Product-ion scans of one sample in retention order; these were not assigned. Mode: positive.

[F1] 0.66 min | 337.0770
[119.087=7, 144.046=8, 162.029=5, 181.086=9, 186.029=8, 235.130=6, 241.020=5, 271.064=6, 284.054=6, 285.115=7, 295.098=10, 331.118=9, 335.178=12, 337.076=100]

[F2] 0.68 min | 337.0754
[177.040=5, 181.083=22, 188.923=5, 191.033=6, 195.063=6, 208.998=5, 217.909=5, 221.112=5, 223.095=4, 231.033=5, 238.988=4, 313.107=8, 335.245=5, 337.076=100]

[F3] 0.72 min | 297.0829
[181.080=38, 191.001=52, 195.097=22, 223.029=29, 225.045=24, 226.036=24, 235.989=22, 237.108=28, 248.987=33, 281.052=100, 282.063=23, 283.033=44, 295.154=38, 297.082=27]

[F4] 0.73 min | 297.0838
[123.041=29, 123.084=29, 175.162=21, 207.031=50, 212.061=21, 221.124=26, 248.990=51, 267.001=30, 279.234=22, 281.050=100, 281.082=26, 282.054=23, 283.032=40, 295.151=91]

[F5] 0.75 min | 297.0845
[123.039=25, 123.082=43, 141.089=28, 191.000=40, 207.033=31, 225.043=38, 235.134=31, 248.993=36, 255.061=25, 281.068=34, 282.053=33, 283.023=26, 285.714=26, 295.152=100]

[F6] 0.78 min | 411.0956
[123.082=6, 139.006=4, 140.070=7, 152.060=5, 195.096=4, 211.097=4, 211.154=5, 223.021=4, 225.057=4, 237.109=4, 251.128=6, 291.057=4, 352.982=4, 411.093=100]

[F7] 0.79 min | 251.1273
[132.996=19, 141.003=14, 150.996=18, 153.059=15, 161.097=14, 167.116=18, 175.021=14, 179.069=14, 188.972=28, 193.089=25, 233.091=16, 234.954=22, 241.021=23, 251.129=100]

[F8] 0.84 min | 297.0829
[101.062=31, 155.112=28, 167.068=25, 181.087=50, 191.001=31, 207.039=37, 223.040=25, 237.104=34, 265.017=40, 266.999=26, 281.053=100, 283.027=34, 284.030=47, 295.152=48]

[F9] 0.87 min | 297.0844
[81.073=46, 85.103=51, 119.084=36, 207.031=35, 219.132=45, 225.047=62, 232.929=35, 237.109=56, 248.990=47, 265.026=85, 266.999=68, 281.057=100, 283.043=40, 295.152=69]

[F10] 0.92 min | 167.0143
[84.961=100, 107.048=8, 109.067=26, 115.001=9, 120.083=16, 123.084=9, 124.123=6, 125.988=8, 126.961=6, 138.080=6, 139.007=7, 149.046=34, 150.052=6, 151.023=12]

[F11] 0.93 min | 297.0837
[84.961=85, 115.105=54, 126.139=37, 175.152=37, 179.109=37, 193.021=38, 228.088=47, 235.129=75, 239.106=38, 265.024=92, 267.002=52, 271.905=39, 281.053=100, 295.155=80]

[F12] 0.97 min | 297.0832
[84.961=85, 160.055=36, 161.098=32, 186.129=32, 192.982=33, 205.017=46, 214.922=39, 225.045=56, 239.236=35, 267.002=63, 281.052=89, 283.035=78, 295.119=35, 295.149=100]

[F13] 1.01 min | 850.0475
[176.994=5, 225.029=5, 236.957=6, 246.919=9, 248.921=9, 288.934=6, 345.102=6, 564.980=6, 583.971=6, 675.979=18, 789.972=7, 807.998=100, 809.044=6, 850.053=10]

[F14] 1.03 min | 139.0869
[95.088=14, 95.972=8, 96.083=15, 102.038=8, 108.078=13, 109.078=32, 110.065=8, 110.107=8, 112.076=8, 121.081=20, 126.042=25, 127.034=9, 133.014=9, 139.085=100]

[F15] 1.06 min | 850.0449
[171.997=9, 227.924=8, 228.913=14, 245.939=8, 269.141=6, 431.963=9, 439.734=5, 457.996=6, 604.803=7, 655.977=11, 675.984=14, 808.000=100, 808.996=18, 850.047=7]

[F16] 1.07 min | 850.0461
[155.004=7, 158.023=6, 227.927=6, 246.919=6, 265.968=5, 299.931=11, 302.077=6, 322.862=6, 344.933=6, 622.740=5, 675.978=10, 807.996=100, 809.003=23, 850.041=18]

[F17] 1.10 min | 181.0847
[97.968=6, 113.965=8, 123.044=33, 123.082=47, 139.965=6, 141.958=29, 153.137=18, 156.137=6, 158.026=7, 159.971=21, 162.098=9, 165.100=6, 167.075=6, 181.084=100]

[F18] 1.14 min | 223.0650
[97.068=18, 97.957=12, 125.061=12, 165.068=19, 180.984=14, 181.053=12, 181.083=12, 189.025=12, 191.003=70, 192.002=15, 206.997=19, 207.031=86, 209.014=43, 223.066=100]

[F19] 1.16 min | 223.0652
[91.058=18, 109.106=19, 141.959=35, 149.022=18, 162.973=24, 177.063=18, 182.993=23, 189.022=17, 191.004=39, 193.009=17, 207.035=100, 208.041=17, 209.017=37, 223.062=86]

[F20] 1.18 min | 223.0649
[89.935=20, 109.069=16, 111.994=16, 135.082=15, 163.075=20, 165.046=21, 176.010=19, 182.983=24, 191.000=88, 206.973=17, 207.031=43, 208.035=40, 209.013=36, 223.065=100]

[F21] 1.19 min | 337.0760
[125.060=12, 169.112=9, 181.081=12, 209.117=9, 258.968=10, 261.188=9, 267.105=13, 285.112=11, 292.975=13, 305.134=10, 313.114=23, 331.107=11, 335.183=18, 337.075=100]

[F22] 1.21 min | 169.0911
[84.959=34, 88.950=28, 109.066=100, 111.051=34, 111.083=60, 123.080=64, 123.124=28, 125.098=90, 127.061=26, 129.094=24, 134.940=26, 152.028=28, 155.072=23, 158.049=27]

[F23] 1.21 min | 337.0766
[84.960=9, 111.084=14, 122.107=14, 163.077=13, 181.085=24, 224.945=13, 249.111=14, 275.167=11, 281.001=10, 281.999=14, 313.113=41, 335.127=14, 335.188=33, 337.079=100]

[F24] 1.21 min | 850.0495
[215.977=5, 230.928=6, 236.958=8, 246.924=6, 247.933=7, 431.942=4, 543.964=5, 630.912=5, 655.983=4, 675.975=15, 695.985=7, 808.005=100, 809.009=15, 850.044=13]

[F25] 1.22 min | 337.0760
[117.996=6, 181.081=6, 203.054=6, 211.169=6, 238.168=5, 240.008=7, 299.073=7, 301.923=6, 313.109=11, 331.118=9, 332.122=9, 335.144=8, 335.211=11, 337.075=100]

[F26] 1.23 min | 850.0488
[155.992=9, 175.990=9, 228.912=12, 245.939=16, 248.914=18, 372.941=7, 431.830=7, 449.955=8, 450.346=8, 451.955=12, 675.976=16, 807.998=100, 809.013=14, 850.041=11]

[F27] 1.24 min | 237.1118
[95.086=80, 99.042=58, 101.063=64, 123.047=100, 123.081=62, 129.104=64, 162.921=60, 177.089=98, 181.085=87, 195.115=65, 199.041=64, 230.966=85, 234.034=60, 237.110=64]

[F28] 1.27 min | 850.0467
[173.957=10, 225.930=13, 227.925=26, 246.917=8, 248.915=11, 254.987=9, 356.382=9, 359.954=9, 563.963=13, 655.975=14, 675.982=18, 807.999=100, 809.002=21, 810.014=8]

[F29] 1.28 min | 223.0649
[140.967=14, 141.961=47, 159.971=38, 165.087=27, 168.059=15, 177.053=17, 181.005=16, 181.071=18, 191.001=71, 203.027=22, 207.033=68, 208.036=23, 209.016=35, 223.066=100]

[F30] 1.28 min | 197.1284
[97.013=6, 97.992=7, 98.064=10, 114.054=7, 123.080=14, 124.110=6, 139.084=7, 139.110=8, 169.132=24, 170.101=6, 177.958=8, 179.107=7, 195.041=8, 197.130=100]

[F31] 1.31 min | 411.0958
[123.079=3, 153.145=3, 171.100=4, 218.107=3, 240.015=3, 249.012=4, 287.098=3, 314.062=3, 338.103=3, 345.229=3, 346.939=3, 353.210=4, 356.969=4, 411.095=100]

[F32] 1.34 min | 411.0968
[133.103=5, 149.089=4, 158.999=4, 182.161=4, 191.115=4, 195.098=5, 207.038=6, 211.096=5, 223.131=4, 239.134=4, 253.139=5, 277.075=5, 297.806=5, 411.095=100]

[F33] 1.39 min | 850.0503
[153.000=5, 212.915=8, 228.911=6, 248.915=11, 431.958=5, 531.493=5, 563.967=8, 605.001=5, 646.016=4, 675.982=12, 676.983=5, 808.000=100, 809.006=14, 850.055=17]

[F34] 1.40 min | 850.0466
[155.979=9, 227.928=18, 229.922=12, 243.947=9, 299.920=7, 339.947=7, 624.348=6, 675.982=7, 676.010=9, 695.984=7, 808.002=100, 809.007=16, 810.005=10, 850.043=17]

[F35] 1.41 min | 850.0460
[175.988=16, 207.922=9, 226.917=10, 227.925=13, 250.911=8, 451.945=8, 563.964=12, 565.973=8, 655.973=18, 675.987=24, 808.006=100, 809.006=13, 810.013=8, 850.054=8]

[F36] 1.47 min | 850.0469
[147.003=7, 162.966=6, 227.925=13, 228.930=9, 230.923=7, 245.937=8, 248.887=7, 268.978=6, 306.864=6, 420.432=6, 563.967=10, 675.985=18, 808.003=100, 809.006=12]

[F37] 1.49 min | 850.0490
[153.993=5, 205.925=6, 227.924=12, 228.907=7, 299.927=9, 328.976=5, 467.962=5, 543.956=6, 656.959=8, 675.969=7, 787.876=5, 807.998=100, 809.015=6, 850.047=19]

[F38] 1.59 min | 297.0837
[84.963=47, 95.087=47, 140.987=53, 185.130=45, 204.932=49, 206.129=48, 209.007=43, 216.911=46, 237.116=65, 265.018=51, 274.984=54, 281.054=72, 283.037=100, 295.167=55]

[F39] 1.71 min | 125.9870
[84.960=100, 102.971=14]

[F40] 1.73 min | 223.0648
[110.105=32, 122.910=27, 137.097=41, 150.028=27, 162.126=27, 163.032=30, 176.155=28, 181.162=36, 191.005=71, 192.997=43, 207.032=100, 208.039=27, 209.017=56, 223.067=55]

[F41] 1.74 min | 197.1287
[83.929=8, 95.089=8, 106.993=8, 123.080=14, 126.079=8, 137.096=12, 139.079=13, 142.124=10, 155.008=9, 156.976=9, 166.089=7, 169.136=11, 181.097=10, 197.131=100]

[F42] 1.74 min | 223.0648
[85.108=15, 96.936=12, 98.936=13, 116.933=16, 120.981=12, 126.066=14, 131.058=14, 140.983=17, 141.960=28, 149.022=24, 190.999=64, 207.037=100, 209.012=31, 223.068=60]

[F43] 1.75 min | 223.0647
[99.951=27, 141.957=61, 164.989=40, 165.086=24, 165.135=25, 177.954=26, 181.949=27, 190.999=63, 193.018=28, 207.035=44, 208.033=51, 209.016=50, 217.021=29, 223.063=100]

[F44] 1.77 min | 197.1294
[85.026=7, 86.101=8, 98.054=6, 108.090=7, 120.980=6, 124.077=6, 128.055=7, 137.099=6, 151.078=6, 154.075=15, 155.074=14, 170.122=6, 195.017=8, 197.131=100]

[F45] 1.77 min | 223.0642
[83.050=36, 97.969=70, 107.088=34, 109.105=37, 145.056=38, 162.934=47, 167.080=35, 198.957=70, 207.037=100, 208.030=54, 209.011=72, 211.008=35, 219.055=49, 223.065=74]

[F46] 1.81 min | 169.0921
[84.962=37, 90.025=23, 93.071=18, 109.064=80, 111.081=33, 123.080=100, 125.099=18, 125.961=20, 130.009=45, 140.129=39, 140.957=22, 141.092=18, 147.032=21, 155.110=20]

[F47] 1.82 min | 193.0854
[95.056=22, 106.031=20, 107.053=40, 113.062=21, 123.038=45, 133.098=24, 134.944=22, 135.047=77, 135.087=43, 151.096=23, 162.009=20, 173.027=28, 186.932=20, 193.084=100]

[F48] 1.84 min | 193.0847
[79.054=59, 97.061=68, 110.008=64, 130.065=100, 132.897=51, 134.944=75, 135.044=80, 135.078=59, 147.041=54, 150.090=64, 151.023=56, 159.120=71, 165.025=54, 174.958=61]

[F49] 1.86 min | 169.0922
[84.941=7, 84.962=16, 85.074=7, 97.024=8, 98.974=7, 108.048=8, 109.065=69, 123.079=20, 124.006=7, 125.071=15, 138.045=17, 151.084=16, 152.046=7, 169.095=100]

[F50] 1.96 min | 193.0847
[84.959=29, 93.072=29, 102.056=25, 105.071=26, 108.961=21, 123.044=39, 133.976=23, 135.116=26, 136.074=24, 149.057=24, 151.088=32, 152.949=27, 173.075=25, 193.088=100]

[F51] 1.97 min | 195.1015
[95.087=35, 98.066=75, 107.049=39, 113.066=43, 123.041=50, 124.111=38, 135.047=100, 139.078=37, 149.956=47, 156.067=40, 167.075=41, 170.977=37, 177.097=38, 179.110=36]

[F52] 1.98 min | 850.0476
[155.007=7, 228.912=17, 229.917=14, 245.939=18, 246.918=10, 247.934=14, 248.920=12, 328.995=6, 617.356=6, 675.977=22, 695.968=9, 808.005=100, 809.003=21, 850.057=14]

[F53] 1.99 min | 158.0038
[97.007=25, 97.033=22, 97.066=44, 97.969=29, 101.059=22, 106.994=100, 116.073=23, 125.003=30, 125.054=25, 127.016=21, 128.950=26, 132.082=22, 143.076=22, 158.005=48]

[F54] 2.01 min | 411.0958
[105.052=13, 170.993=12, 223.135=11, 229.099=11, 237.111=14, 257.952=18, 287.027=12, 300.016=13, 300.914=12, 321.145=14, 323.230=17, 386.917=11, 391.367=11, 411.093=100]

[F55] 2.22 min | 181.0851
[97.970=29, 113.963=16, 116.938=17, 120.058=15, 123.042=56, 132.025=17, 135.078=15, 141.961=62, 153.107=21, 156.147=15, 159.976=33, 162.093=17, 165.095=18, 181.085=100]

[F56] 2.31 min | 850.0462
[164.964=8, 165.940=7, 215.967=10, 227.926=23, 239.930=6, 243.943=6, 245.937=8, 277.969=6, 288.965=6, 335.028=7, 675.980=13, 808.002=100, 809.001=45, 850.058=22]

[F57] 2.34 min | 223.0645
[77.036=30, 97.064=26, 126.094=35, 158.991=24, 159.050=26, 172.054=28, 191.000=100, 193.041=27, 193.084=35, 198.973=32, 207.037=70, 218.983=23, 219.950=37, 223.068=77]

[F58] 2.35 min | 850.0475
[152.023=6, 227.926=10, 228.913=8, 274.998=7, 319.939=6, 366.150=7, 370.988=6, 466.854=6, 471.480=8, 563.967=6, 675.993=11, 808.004=100, 808.996=10, 809.063=6]

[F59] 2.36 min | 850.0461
[155.986=9, 227.928=21, 228.910=10, 320.915=14, 348.973=11, 431.947=7, 543.957=10, 561.405=8, 637.824=8, 675.992=10, 695.993=7, 808.004=100, 809.003=13, 850.050=9]

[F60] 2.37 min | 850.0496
[158.951=5, 227.924=13, 228.910=6, 248.916=8, 256.964=6, 288.982=5, 299.927=15, 328.980=5, 563.954=6, 655.984=6, 696.368=5, 808.006=100, 808.998=11, 850.044=9]

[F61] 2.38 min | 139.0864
[83.932=8, 90.014=11, 95.073=15, 106.029=13, 111.953=9, 113.075=9, 119.065=9, 121.073=21, 121.100=16, 122.079=9, 124.039=9, 127.052=12, 131.979=9, 139.087=100]

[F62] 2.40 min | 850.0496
[149.956=7, 175.135=7, 194.094=6, 227.927=11, 241.959=6, 245.940=11, 299.927=10, 451.946=7, 563.969=10, 675.975=13, 676.967=6, 790.003=6, 807.999=100, 809.004=32]

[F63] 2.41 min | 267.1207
[97.066=20, 107.087=17, 116.967=15, 129.054=15, 131.089=16, 136.071=16, 137.060=18, 141.052=16, 158.121=19, 192.003=16, 193.122=24, 209.079=34, 223.020=21, 267.123=100]

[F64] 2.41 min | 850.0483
[162.036=6, 164.961=8, 175.117=6, 225.934=8, 227.927=10, 228.906=14, 245.935=19, 248.922=16, 338.945=7, 360.955=7, 417.163=6, 675.975=11, 808.003=100, 809.013=28]

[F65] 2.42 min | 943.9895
[97.030=9, 267.121=8, 367.982=8, 387.177=7, 398.774=7, 410.877=8, 454.944=8, 580.996=9, 595.659=9, 670.959=8, 717.749=11, 764.761=8, 789.987=9, 943.992=100]

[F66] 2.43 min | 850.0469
[152.058=7, 164.959=11, 164.987=6, 212.916=9, 214.071=8, 236.962=11, 541.972=7, 651.626=6, 655.969=9, 675.983=17, 757.233=8, 807.999=100, 809.000=13, 850.050=10]

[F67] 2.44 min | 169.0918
[81.072=18, 84.961=16, 100.061=21, 109.066=100, 110.068=34, 120.078=16, 123.082=20, 127.078=33, 129.933=26, 138.026=20, 145.056=17, 151.016=29, 151.088=20, 153.090=16]

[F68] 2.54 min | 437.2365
[102.058=11, 112.087=11, 146.060=10, 147.000=14, 162.056=11, 197.084=12, 281.153=14, 307.141=10, 327.194=13, 343.198=11, 403.962=10, 419.902=10, 435.265=13, 437.238=100]

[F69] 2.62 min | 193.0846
[132.053=9, 134.015=11, 134.103=10, 135.044=11, 136.075=7, 168.074=8, 169.034=8, 171.033=7, 171.105=9, 180.047=9, 182.035=9, 183.068=12, 188.040=11, 193.086=100]

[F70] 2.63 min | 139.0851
[81.934=6, 94.072=9, 97.064=9, 98.985=12, 100.997=9, 111.091=17, 118.943=10, 120.041=11, 121.079=16, 139.084=100]

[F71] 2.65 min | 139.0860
[95.974=5, 96.015=5, 97.023=8, 98.975=8, 106.010=5, 108.035=5, 109.078=13, 114.970=4, 121.078=20, 126.047=8, 127.008=5, 131.032=7, 139.089=100]

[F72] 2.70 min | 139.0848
[81.055=11, 84.961=8, 86.974=9, 96.084=9, 108.075=6, 109.081=15, 111.093=7, 115.013=12, 121.078=25, 122.080=9, 123.077=11, 124.063=9, 129.038=9, 139.087=100]

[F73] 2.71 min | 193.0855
[88.018=15, 99.989=11, 116.983=11, 118.033=12, 133.089=12, 135.045=18, 136.079=11, 150.031=11, 150.054=13, 151.053=15, 151.073=12, 151.112=24, 159.048=17, 193.085=100]

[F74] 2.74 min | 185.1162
[97.065=10, 98.940=9, 98.970=11, 111.080=10, 123.944=10, 125.058=14, 126.082=9, 127.097=12, 157.139=10, 163.115=49, 164.120=17, 175.026=10, 183.065=11, 185.117=100]

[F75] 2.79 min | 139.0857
[81.058=19, 93.067=9, 97.993=10, 102.946=8, 108.069=12, 108.959=10, 115.031=11, 121.077=29, 125.052=7, 135.068=10, 139.088=100]

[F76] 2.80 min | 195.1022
[98.069=30, 99.047=19, 99.984=21, 121.067=18, 122.061=18, 125.964=21, 135.045=100, 136.044=29, 150.115=23, 153.025=21, 153.063=38, 154.963=20, 169.129=30, 179.047=20]

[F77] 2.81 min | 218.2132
[76.928=4, 84.961=5, 102.090=4, 106.086=7, 109.114=5, 115.075=4, 117.057=7, 125.062=4, 136.882=3, 168.917=5, 197.021=4, 200.096=5, 215.040=7, 218.212=100]

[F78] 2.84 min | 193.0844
[107.051=25, 112.991=19, 119.081=18, 120.040=14, 123.968=23, 135.042=54, 137.069=16, 153.022=14, 153.982=20, 171.035=19, 177.087=18, 179.023=18, 187.034=24, 193.084=100]

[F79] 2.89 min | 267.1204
[97.019=16, 97.061=13, 109.067=17, 120.080=13, 123.087=20, 138.982=14, 145.098=16, 155.102=13, 156.094=14, 164.114=13, 181.092=15, 245.085=13, 251.163=14, 267.124=100]

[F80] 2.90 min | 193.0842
[98.058=20, 116.005=26, 124.991=29, 133.056=27, 137.056=25, 137.098=17, 149.016=22, 152.047=34, 159.049=34, 163.112=16, 166.142=24, 169.009=16, 184.168=16, 193.088=100]

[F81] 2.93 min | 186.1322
[77.006=15, 84.961=22, 97.031=15, 109.067=21, 112.992=16, 127.075=20, 127.096=35, 145.103=19, 163.115=100, 164.122=13, 165.058=19, 165.138=17, 169.087=18, 186.131=37]

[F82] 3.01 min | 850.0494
[164.960=9, 181.985=9, 212.914=20, 227.931=14, 228.916=9, 236.961=9, 245.935=10, 246.920=14, 297.936=8, 581.586=10, 672.695=9, 675.980=22, 808.001=100, 809.002=17]

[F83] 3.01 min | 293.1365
[87.046=17, 95.084=17, 103.060=13, 123.042=26, 125.020=14, 163.080=27, 163.113=15, 179.075=14, 204.951=18, 235.133=14, 237.108=13, 277.882=14, 287.096=13, 293.135=100]

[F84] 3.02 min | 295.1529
[83.053=18, 117.039=22, 123.080=33, 123.119=18, 145.055=29, 167.042=18, 179.102=23, 221.071=18, 225.048=24, 232.999=19, 235.095=26, 235.183=18, 249.117=21, 295.153=100]

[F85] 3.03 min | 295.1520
[97.067=22, 123.042=21, 125.099=18, 139.012=21, 140.011=21, 177.100=20, 235.128=32, 237.109=34, 265.111=20, 267.227=21, 291.872=19, 293.106=21, 293.137=57, 295.152=100]

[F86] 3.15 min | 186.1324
[75.026=16, 77.006=8, 85.000=8, 97.993=8, 127.095=27, 136.029=8, 143.090=8, 143.998=16, 145.106=100, 152.063=8, 163.114=76, 164.120=15, 169.085=10, 180.032=9]

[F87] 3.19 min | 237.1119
[123.043=24, 125.041=13, 142.038=11, 145.052=10, 162.135=12, 169.101=10, 173.016=11, 175.025=12, 176.033=12, 195.994=17, 216.066=14, 223.045=10, 223.211=13, 237.110=100]

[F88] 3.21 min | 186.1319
[75.027=19, 77.025=5, 83.086=6, 89.042=7, 99.065=7, 127.095=19, 145.106=57, 146.103=5, 163.117=100, 164.116=10, 165.105=6, 181.128=15, 182.130=4, 186.130=10]

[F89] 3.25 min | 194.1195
[89.064=8, 107.051=13, 110.099=7, 112.045=11, 126.044=7, 133.057=8, 135.043=11, 135.120=7, 153.127=14, 154.968=10, 162.069=7, 169.093=8, 175.074=13, 194.118=100]

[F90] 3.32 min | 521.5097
[86.095=38, 115.074=34, 121.001=39, 139.079=35, 165.062=32, 175.031=39, 386.477=47, 386.990=31, 395.486=87, 442.484=100, 451.484=64, 498.492=56, 498.997=37, 507.497=90]

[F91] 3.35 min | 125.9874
[82.065=5, 83.085=5, 84.960=100, 102.949=4, 103.992=5]

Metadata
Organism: Eggerthella lenta
Mass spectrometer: maXis
Preparation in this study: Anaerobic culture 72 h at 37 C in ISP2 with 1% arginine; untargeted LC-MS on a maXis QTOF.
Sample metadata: setting: anaerobic, 37 C; method: maXis; time: 72 h; strain: W1BHI6; medium: ISP2 with 1% arginine
Project: UCSF E lenta cultures of 30 isolates
Tags: culture
